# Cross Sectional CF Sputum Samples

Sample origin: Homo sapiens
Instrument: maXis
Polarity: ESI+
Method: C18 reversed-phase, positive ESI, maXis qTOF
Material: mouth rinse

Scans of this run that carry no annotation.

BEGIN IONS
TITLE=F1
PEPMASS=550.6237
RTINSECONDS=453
65.9840 8
124.0625 7
162.0255 8
193.1712 8
211.1831 7
216.9044 7
270.2976 11
282.2693 8
284.3305 9
295.2614 8
297.2838 8
299.2924 8
300.7077 10
303.3058 7
310.2958 8
344.1078 7
468.4558 8
495.0566 8
548.3879 7
548.6094 7
548.6625 8
550.6229 100
END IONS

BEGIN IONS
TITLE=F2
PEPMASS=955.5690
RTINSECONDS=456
159.1104 10
184.0572 20
289.8784 10
322.8793 15
347.1272 10
365.2883 11
451.3311 13
466.5296 33
507.7829 10
520.1902 11
626.7638 10
797.6130 10
810.6006 10
819.4767 11
847.6780 11
882.5958 10
920.5076 10
942.7325 12
951.7100 10
952.7137 10
953.7162 14
955.5676 100
END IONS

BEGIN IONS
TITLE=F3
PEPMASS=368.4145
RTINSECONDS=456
161.9697 10
176.0461 13
176.0646 13
183.0901 13
184.8630 11
197.0368 14
201.0873 10
213.0912 12
216.1173 11
247.2261 13
253.1789 9
268.2455 9
271.1480 9
277.0594 14
324.3140 14
325.0119 11
325.1732 10
325.3184 10
326.0664 10
328.1375 16
366.1220 10
368.4153 100
END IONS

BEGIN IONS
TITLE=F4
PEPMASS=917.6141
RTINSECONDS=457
146.9548 22
152.0503 14
219.1620 15
321.1162 13
415.1665 95
471.2308 41
472.2324 16
473.2356 15
527.2948 100
528.3020 28
529.2983 15
581.2338 38
583.3650 17
619.2812 21
620.2955 17
637.3009 35
638.3095 37
675.3546 24
693.3597 21
694.3471 14
731.4236 29
810.5882 15
END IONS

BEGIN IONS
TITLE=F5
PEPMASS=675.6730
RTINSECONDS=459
87.0102 12
142.0928 12
149.1082 11
171.1318 8
173.0776 9
185.1728 14
195.1528 9
198.1602 12
282.2644 14
297.0800 8
303.2887 17
321.3058 17
322.3027 15
337.0919 34
338.0967 12
338.3303 100
339.3309 30
340.3085 9
495.2541 9
495.3127 10
551.3291 11
673.4790 9
END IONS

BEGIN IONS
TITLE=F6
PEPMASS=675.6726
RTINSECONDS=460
98.0684 14
111.0836 15
114.0599 16
118.0960 16
125.0654 13
135.0942 18
137.1053 14
153.1364 24
162.9782 16
184.0524 16
198.1665 24
226.1896 14
254.2283 13
254.8897 13
303.2918 13
321.3051 20
321.3504 14
322.3017 13
337.0919 60
338.0950 23
338.3291 100
339.3338 58
END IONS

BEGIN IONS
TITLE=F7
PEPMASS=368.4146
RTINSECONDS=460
49.9713 8
87.9383 12
124.0601 16
170.0540 8
184.8617 5
186.8920 5
202.0836 8
208.0968 10
213.0968 10
215.1536 7
230.1236 9
255.1120 8
268.2517 7
272.1503 8
296.2935 7
324.3094 7
366.3042 8
366.4069 5
368.4141 100
END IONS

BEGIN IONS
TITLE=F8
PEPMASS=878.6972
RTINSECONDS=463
86.0618 12
146.9884 6
169.0083 6
184.0496 100
185.0508 7
216.9013 6
252.2844 6
313.1407 6
372.8972 6
492.3882 15
603.5334 8
604.5353 11
605.5490 16
606.6343 6
633.5954 6
643.8897 7
751.5251 8
794.5896 6
810.5914 7
811.5980 8
874.6467 7
878.6933 7
END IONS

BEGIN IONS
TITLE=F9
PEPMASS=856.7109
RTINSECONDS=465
86.0593 8
122.1254 10
124.9705 7
147.8454 7
184.0503 100
185.0500 9
186.0526 8
200.9350 10
216.9012 8
226.9259 7
233.0858 9
278.7794 8
283.0110 7
361.2653 8
416.8116 8
516.7363 7
517.5077 7
522.5703 8
566.8824 7
676.7383 7
797.6281 10
854.6906 8
END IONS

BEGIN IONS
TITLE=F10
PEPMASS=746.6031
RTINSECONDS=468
138.0242 9
155.0089 12
173.1378 10
184.0512 100
185.0540 10
266.0681 8
295.1074 8
313.2039 8
339.0261 10
339.2743 14
341.2700 8
354.4096 8
357.8912 8
417.8186 8
469.3377 8
484.8343 9
511.7727 8
577.5136 8
578.5090 8
596.7628 8
605.5501 19
709.4031 8
END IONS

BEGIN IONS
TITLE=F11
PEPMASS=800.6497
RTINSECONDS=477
109.0656 15
112.9815 12
129.0753 10
130.0326 12
184.0503 100
185.0564 10
219.1501 10
229.1445 11
270.8957 10
303.1288 16
366.1254 14
460.9002 11
481.8666 11
506.6989 12
601.7457 11
604.1132 11
638.0712 13
674.7432 11
676.8724 11
686.7763 11
715.1324 11
756.8048 16
END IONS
